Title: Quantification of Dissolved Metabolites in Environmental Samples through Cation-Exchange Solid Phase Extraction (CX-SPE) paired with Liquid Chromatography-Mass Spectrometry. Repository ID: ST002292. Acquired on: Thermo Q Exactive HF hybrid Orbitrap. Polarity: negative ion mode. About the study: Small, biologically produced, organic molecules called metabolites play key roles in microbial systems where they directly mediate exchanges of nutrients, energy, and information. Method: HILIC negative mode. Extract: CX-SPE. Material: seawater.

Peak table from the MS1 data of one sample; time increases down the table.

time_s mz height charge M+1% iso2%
614 111.044 3.9e4 - - -
615 227.322 4.9e4 - - -
616 255.100 4.0e4 - - -
617 61.001 3.1e5 - - -
617 177.981 9.4e4 - - -
617 339.905 8.6e4 - - -
617 213.010 6.7e4 - - -
617 127.025 6.5e4 - - -
617 179.997 6.0e4 - - -
618 79.956 2.0e5 - - -
619 237.090 4.5e4 - - -
620 307.065 3.8e4 - - -
621 214.082 1.8e5 - - -
621 114.935 1.3e5 - - -
621 94.962 5.3e4 - - -
621 157.012 4.9e4 - - -
621 108.995 4.1e4 - - -
621 97.971 3.9e4 - - -
624 537.214 4.6e4 - - -
625 61.017 1.2e5 - - -
626 221.024 6.7e4 - - -
627 259.937 4.6e4 - - -
628 61.002 1.2e5 - - -
628 377.984 7.9e4 - - -
628 364.890 4.6e4 - - -
628 417.977 3.9e4 - - -
629 76.003 6.0e4 - - -
629 76.987 5.7e4 - - -
630 119.024 3.4e5 - - -
630 146.072 3.4e5 - - -
630 138.067 3.2e5 - - -
630 160.062 3.2e5 - - -
630 172.063 3.2e5 - - -
630 137.035 3.2e5 - - -
630 149.046 3.1e5 - - -
630 216.089 2.9e5 - - -
630 108.056 2.8e5 - - -
630 187.062 2.8e5 - - -
630 161.046 2.7e5 - - -
630 198.079 2.6e5 - - -
630 84.019 2.6e5 - - -
630 160.051 2.5e5 - - -
630 125.035 2.5e5 - - -
630 93.008 2.5e5 - - -
630 134.072 2.4e5 - - -
630 184.062 2.3e5 - - -
630 185.083 2.2e5 - - -
630 174.078 2.1e5 - - -
630 96.008 2.1e5 - - -
630 161.083 2.1e5 - - -
630 148.952 2.0e5 - - -
630 96.056 2.0e5 - - -
630 173.046 1.9e5 - - -
630 225.090 1.9e5 - - -
630 154.062 1.9e5 - - -
630 178.062 1.9e5 - - -
630 178.073 1.8e5 - - -
630 174.067 1.7e5 - - -
630 127.051 1.7e5 - - -
630 158.047 1.7e5 - - -
630 94.004 1.7e5 - - -
630 146.035 1.6e5 - - -
630 110.024 1.6e5 - - -
630 88.003 1.6e5 - - -
630 191.057 1.6e5 - - -
630 67.029 1.6e5 - - -
630 199.007 1.5e5 - - -
630 158.072 1.5e5 - - -
630 139.051 1.5e5 - - -
630 162.078 1.4e5 - - -
630 156.056 1.4e5 - - -
630 116.025 1.4e5 - - -
630 188.058 1.4e5 - - -
630 230.105 1.4e5 - - -
630 201.089 1.4e5 - - -
630 123.019 1.4e5 - - -
630 164.082 1.4e5 - - -
630 215.105 1.3e5 - - -
630 203.094 1.3e5 - - -
630 228.089 1.3e5 - - -
630 183.067 1.3e5 - - -
630 110.071 1.3e5 - - -
630 239.106 1.2e5 - - -
630 137.046 1.2e5 - - -
630 241.085 1.2e5 - - -
630 117.020 1.2e5 - - -
630 100.003 1.2e5 - - -
630 150.030 1.2e5 - - -
630 122.072 1.2e5 - - -
630 255.101 1.1e5 - - -
630 211.074 1.1e5 - - -
630 217.073 1.1e5 - - -
630 176.083 1.1e5 - - -
630 169.052 1.1e5 - - -
630 188.094 1.1e5 - - -
630 93.019 1.0e5 - - -
630 104.025 1.0e5 - - -
630 142.040 1.0e5 - - -
630 141.066 9.9e4 - - -
630 215.094 9.8e4 - - -
